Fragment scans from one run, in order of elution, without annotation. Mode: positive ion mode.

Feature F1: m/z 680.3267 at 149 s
MZ, Rel. Int.
145.1012, 172
183.1172, 202
229.1216, 255
247.1350, 619
259.1009, 157
265.1440, 289
277.1140, 167
284.1184, 229
293.1249, 221
295.1271, 151
297.1025, 237
303.0911, 275
311.1136, 177
321.1001, 791
339.1116, 759
340.1122, 183
416.1856, 371
416.6962, 213
425.1914, 999
425.6966, 538
426.1979, 152
434.1988, 459
434.7003, 249
548.2556, 945
548.7574, 581
557.2589, 281
585.2407, 380
586.2420, 171

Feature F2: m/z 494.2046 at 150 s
MZ, Rel. Int.
79.0197, 566
116.0055, 85
134.9798, 104
152.9895, 117
161.0562, 97
209.0588, 93
239.0708, 369
248.0712, 110
257.0809, 83
279.0922, 85
285.0932, 274
295.1234, 119
297.0983, 202
303.0905, 333
311.1164, 132
321.1004, 498
322.1062, 115
323.1281, 89
332.1292, 453
339.1111, 913
340.1142, 166
341.1342, 179
357.1126, 211
362.1314, 999
381.1052, 291
382.1160, 101
399.1172, 457
400.1188, 130

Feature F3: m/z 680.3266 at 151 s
MZ, Rel. Int.
131.0229, 252
155.0350, 353
179.0222, 280
179.0691, 384
183.1227, 314
188.9682, 241
200.9948, 242
201.0636, 391
221.0192, 374
249.0416, 261
267.0586, 258
268.9719, 364
277.0757, 469
293.1266, 279
303.0950, 358
321.0989, 256
337.1086, 587
338.1042, 336
339.1169, 928
349.0928, 400
363.1485, 273
376.6713, 280
416.1731, 286
425.7016, 305
434.1952, 571
528.5229, 310
551.7088, 239
680.3333, 999

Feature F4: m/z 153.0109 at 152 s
MZ, Rel. Int.
72.9362, 78
78.9955, 175
79.0217, 55
90.9457, 60
90.9816, 69
97.0076, 999
100.9404, 48
101.0118, 231
104.9938, 102
106.0011, 53
106.9791, 83
106.9916, 92
108.9883, 123
109.0116, 109
110.0190, 77
114.0030, 68
115.0211, 131
120.9930, 53
122.9692, 38
123.0110, 565
123.9244, 56
126.9970, 97
138.9433, 64
139.0051, 124
140.9818, 258
141.0157, 459
141.9901, 43
145.0641, 72

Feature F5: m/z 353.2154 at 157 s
MZ, Rel. Int.
71.0503, 268
105.0697, 163
111.0465, 249
115.0509, 172
117.0694, 180
129.0691, 465
131.0854, 266
142.0765, 212
145.1028, 257
155.0894, 209
157.1066, 235
159.1129, 201
161.0950, 244
168.0900, 246
169.1044, 176
175.1098, 165
193.1067, 168
209.1368, 155
211.1537, 162
215.1091, 161
223.1456, 314
241.1221, 200
269.1525, 492
279.1387, 242
283.1714, 254
293.1979, 301
335.2013, 999
353.2101, 904

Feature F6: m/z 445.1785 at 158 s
MZ, Rel. Int.
98.9751, 132
116.9849, 61
119.0862, 47
131.0858, 71
134.9949, 48
146.9982, 49
147.1153, 50
161.0119, 48
169.0169, 44
169.1010, 42
187.0327, 46
201.0082, 44
219.0191, 173
237.0267, 250
255.0389, 68
335.1961, 42
344.1555, 44
345.0856, 43
353.2112, 66
358.1530, 108
358.6609, 42
363.0926, 71
367.1599, 999
367.6599, 313
368.1574, 52
376.1642, 530
376.6700, 232
377.1667, 54

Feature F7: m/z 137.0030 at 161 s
MZ, Rel. Int.
71.0081, 39
76.9816, 55
76.9983, 83
77.9881, 398
78.9982, 50
86.0030, 368
86.9917, 846
87.9969, 169
89.9070, 36
90.0008, 49
95.0092, 999
95.9985, 558
97.0010, 72
100.0045, 32
101.0469, 38
104.0146, 645
105.0036, 98
106.9134, 51
107.0006, 79
109.9894, 55
112.0125, 55
113.0182, 44
116.0081, 194
116.0859, 39
117.9868, 59
125.0134, 75

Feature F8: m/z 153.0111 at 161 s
MZ, Rel. Int.
72.9358, 79
78.9949, 516
80.9988, 62
89.9029, 47
97.0075, 999
101.0120, 211
104.9955, 115
108.9880, 42
109.0113, 132
110.0227, 94
123.0056, 133
124.9858, 92
125.9541, 97
137.9348, 72
139.0002, 200
140.0143, 68
141.0195, 162
141.9732, 62

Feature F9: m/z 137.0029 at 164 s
MZ, Rel. Int.
77.9872, 404
78.9911, 35
79.0186, 59
80.0065, 39
86.0037, 187
86.9923, 999
87.9898, 44
91.9858, 40
95.0087, 492
95.9995, 559
99.0056, 50
102.9558, 37
104.0139, 332
105.0025, 40
107.0042, 72
116.0069, 109
120.9655, 34
125.0113, 81

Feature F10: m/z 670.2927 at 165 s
MZ, Rel. Int.
85.0277, 295
97.0274, 169
127.0391, 90
140.0304, 81
159.0003, 84
177.0084, 139
203.0215, 196
243.0153, 81
245.0345, 114
257.1637, 83
263.0451, 209
377.0689, 94
395.0898, 309
438.0233, 99
454.2271, 75
463.8979, 88
524.1273, 98
525.2036, 77
525.2975, 85
543.3028, 100
556.2707, 78
561.3033, 131
562.3050, 111
565.2698, 148
600.2776, 86
631.2883, 999
631.7911, 689
632.2849, 129

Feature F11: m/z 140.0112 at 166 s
MZ, Rel. Int.
78.9980, 260
79.0229, 124
80.9883, 168
88.9904, 84
97.0067, 999
97.9967, 96
99.0034, 450
103.9812, 139
104.9689, 83
106.9696, 87
107.9471, 65
110.9867, 52
113.0165, 83
118.9962, 74
124.9725, 117
125.0002, 150
125.9744, 333
127.9549, 68

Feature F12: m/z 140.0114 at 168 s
MZ, Rel. Int.
74.9287, 115
76.9624, 181
80.9901, 999
87.9936, 123
88.9977, 227
97.0077, 348
98.0051, 271
99.0035, 746
101.9915, 149
104.9550, 79
107.9640, 163
109.9652, 248
118.9869, 122
119.0158, 286
120.9910, 102
124.9647, 652
125.9739, 148
128.9435, 115

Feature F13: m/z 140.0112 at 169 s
MZ, Rel. Int.
78.9978, 60
88.9898, 197
96.9715, 118
97.0077, 570
97.9954, 125
99.0036, 999
101.9960, 279
107.9454, 96
124.9700, 417
125.9720, 63
126.9811, 82
133.0149, 113
137.9065, 65

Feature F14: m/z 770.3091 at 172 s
MZ, Rel. Int.
83.0497, 192
85.0265, 141
111.0454, 349
115.0390, 184
129.0554, 222
133.0510, 343
141.0190, 134
147.0663, 135
177.0072, 140
189.0791, 155
201.0138, 134
207.0209, 181
225.0766, 149
261.0284, 250
279.0390, 649
307.0352, 158
319.0856, 264
335.0284, 999
336.0335, 191
353.0412, 241
377.0450, 319
377.0848, 143
395.0530, 748
413.0588, 430
665.2755, 231
731.2994, 929
731.7997, 587
732.2978, 148

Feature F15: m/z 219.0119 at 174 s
MZ, Rel. Int.
78.9942, 40
90.9868, 34
99.0079, 96
122.9837, 117
124.9363, 32
125.9719, 63
128.0615, 35
132.9621, 45
135.9700, 35
140.9968, 120
143.9842, 386
144.9935, 61
145.9828, 155
152.9660, 45
153.9256, 32
158.9556, 100
159.0072, 999
160.0094, 50
160.9183, 34
160.9857, 43
194.9966, 37
201.0010, 52
219.0112, 105

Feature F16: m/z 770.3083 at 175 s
MZ, Rel. Int.
97.0279, 236
111.0437, 290
121.1031, 207
129.0535, 147
161.1354, 175
171.0663, 328
179.0260, 150
189.0052, 142
201.0089, 150
221.0346, 244
237.0278, 262
245.0305, 343
249.0397, 216
258.1153, 149
277.0084, 233
279.0406, 995
307.0357, 194
319.0356, 173
335.0308, 652
353.0354, 220
377.0386, 238
395.0516, 973
637.1769, 197
665.2845, 195
666.2992, 172
731.3006, 999
731.8063, 833
732.2986, 245

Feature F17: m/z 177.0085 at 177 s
MZ, Rel. Int.
76.9953, 73
86.0021, 330
86.9930, 97
87.9942, 65
91.0560, 34
95.0095, 999
96.0079, 468
96.9973, 135
97.9963, 35
104.0142, 715
105.0092, 74
108.9966, 58
116.0064, 266
117.0059, 145
117.9998, 117
125.0116, 192
126.0092, 105
146.0063, 37
147.0056, 73

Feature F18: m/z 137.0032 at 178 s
MZ, Rel. Int.
76.9960, 111
77.9516, 30
77.9872, 475
78.0739, 40
80.0136, 42
86.0024, 306
86.9925, 999
87.9989, 50
95.0089, 913
95.9990, 657
97.0068, 60
102.9495, 40
104.0153, 620
105.0059, 34
108.0130, 49
116.0061, 108
116.9967, 43
125.0130, 51

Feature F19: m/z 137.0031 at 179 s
MZ, Rel. Int.
77.9870, 184
86.0030, 275
86.9924, 698
95.0087, 999
95.9984, 494
97.0077, 85
102.9516, 41
104.0150, 269
105.0047, 31
109.9887, 33
116.0059, 108
125.0092, 76

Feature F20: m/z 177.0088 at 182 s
MZ, Rel. Int.
77.9870, 83
86.0022, 230
86.9712, 38
86.9966, 242
87.9943, 66
95.0093, 999
96.0025, 216
97.0002, 77
97.9982, 52
104.0146, 564
105.0131, 113
107.9897, 31
108.9942, 35
109.9860, 43
116.0062, 258
117.0040, 98
118.0009, 67
120.9656, 32
125.0135, 69
126.0093, 103
146.0063, 32
147.0061, 109

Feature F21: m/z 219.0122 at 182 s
MZ, Rel. Int.
99.0041, 58
108.0166, 45
119.9320, 30
122.9888, 68
125.9754, 109
134.0161, 31
140.9975, 86
141.9891, 66
143.9231, 35
143.9852, 345
145.9804, 36
152.9719, 31
157.0112, 31
159.0077, 999
161.0004, 64
190.9624, 55
200.9930, 41
219.0113, 106

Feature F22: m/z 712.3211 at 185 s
MZ, Rel. Int.
71.0475, 82
85.0255, 160
107.0822, 72
109.1028, 148
115.0391, 117
170.9980, 139
177.0058, 81
185.0159, 72
189.0080, 101
189.1674, 112
203.0257, 205
207.0142, 71
221.0333, 137
234.0605, 74
237.0265, 88
245.0318, 124
261.0252, 64
322.0876, 98
449.1006, 106
454.1376, 124
534.2620, 72
541.2710, 114
581.1430, 254
607.2899, 169
673.3104, 999
673.8118, 535
674.3154, 201
674.8062, 64

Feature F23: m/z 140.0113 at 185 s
MZ, Rel. Int.
78.9963, 396
88.9909, 177
97.0077, 806
99.0021, 999
101.9943, 290
110.0077, 144
118.9888, 350
124.9663, 182
125.0028, 148
127.9477, 106

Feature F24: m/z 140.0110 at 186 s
MZ, Rel. Int.
71.9300, 152
78.9952, 216
79.0095, 380
80.9924, 162
81.0160, 131
93.9852, 148
96.9764, 234
97.0071, 516
97.9922, 283
99.0030, 999
105.0992, 148
106.9938, 331
118.9944, 174
122.9519, 113
123.9909, 240
126.9979, 158
131.9945, 215
134.9664, 289

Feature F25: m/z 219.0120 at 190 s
MZ, Rel. Int.
78.9954, 51
91.0178, 75
91.0509, 54
95.0566, 50
97.9936, 73
116.9976, 45
125.9728, 52
134.1052, 84
134.9544, 107
137.9440, 47
140.9969, 116
141.0703, 39
141.9901, 48
143.9353, 81
143.9848, 690
150.9555, 57
158.9516, 129
159.0074, 999
160.9870, 42
163.9901, 40
173.1011, 43
174.9531, 60
176.9804, 42
196.9533, 60
201.0005, 51
201.0284, 42
210.9772, 56
219.0115, 213

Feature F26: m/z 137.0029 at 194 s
MZ, Rel. Int.
77.9879, 307
80.9920, 37
86.0029, 331
86.9924, 859
87.9975, 137
95.0084, 999
95.1224, 50
95.9984, 863
97.0024, 101
100.9891, 47
102.9552, 33
104.0140, 414
105.0080, 36
107.9907, 30
116.0051, 116
118.0010, 61
120.9662, 33
125.0113, 53

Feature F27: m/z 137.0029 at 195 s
MZ, Rel. Int.
73.9778, 55
76.9976, 69
77.9871, 273
86.0015, 348
86.9930, 898
87.9932, 66
94.0481, 30
95.0081, 999
95.9985, 816
97.0060, 101
104.0151, 515
107.9882, 72
113.0210, 37
116.0062, 46
116.1324, 37
120.9640, 38
125.0130, 34

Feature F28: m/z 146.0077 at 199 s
MZ, Rel. Int.
70.9577, 663
72.9351, 300
86.9916, 431
88.9662, 412
90.0005, 350
90.9470, 388
95.0080, 999
96.9997, 396
102.9548, 167
104.0105, 586
105.1114, 313
118.9041, 174
124.9896, 214
127.9718, 301
134.9200, 925
139.9241, 248
141.9152, 233

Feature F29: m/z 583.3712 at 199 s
MZ, Rel. Int.
79.0198, 999
107.0859, 217
119.0854, 316
133.1011, 147
145.1014, 254
147.1186, 285
159.1178, 257
173.1330, 238
175.1488, 283
185.1328, 160
187.1484, 582
189.1640, 169
199.1487, 219
201.1651, 172
205.1567, 225
213.1644, 227
217.1583, 192
235.1704, 228
405.3160, 348
423.3277, 381
433.3105, 472
434.3149, 148
441.3377, 833
442.3458, 261
451.3242, 430
469.3342, 334
470.3402, 193
487.3409, 177

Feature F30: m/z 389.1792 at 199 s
MZ, Rel. Int.
79.0201, 224
95.0868, 122
105.0707, 122
107.0870, 194
109.1008, 207
119.0858, 226
121.1033, 147
128.0339, 143
134.9780, 264
145.1022, 200
152.9893, 238
175.1505, 146
187.1476, 143
232.1517, 162
241.1530, 353
250.1598, 427
259.1624, 374
272.1538, 230
280.1608, 207
281.1588, 999
289.1643, 157
290.1616, 154
293.1487, 162
302.1532, 175
311.1619, 362
319.1695, 155
327.1442, 189
377.1997, 130

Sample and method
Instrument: Maxis II HD Bruker q-TOF
Preparation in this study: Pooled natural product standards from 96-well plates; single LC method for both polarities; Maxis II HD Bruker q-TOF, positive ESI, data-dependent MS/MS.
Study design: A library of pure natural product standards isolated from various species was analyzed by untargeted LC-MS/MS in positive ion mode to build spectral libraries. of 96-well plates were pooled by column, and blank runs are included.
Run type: standard
Project: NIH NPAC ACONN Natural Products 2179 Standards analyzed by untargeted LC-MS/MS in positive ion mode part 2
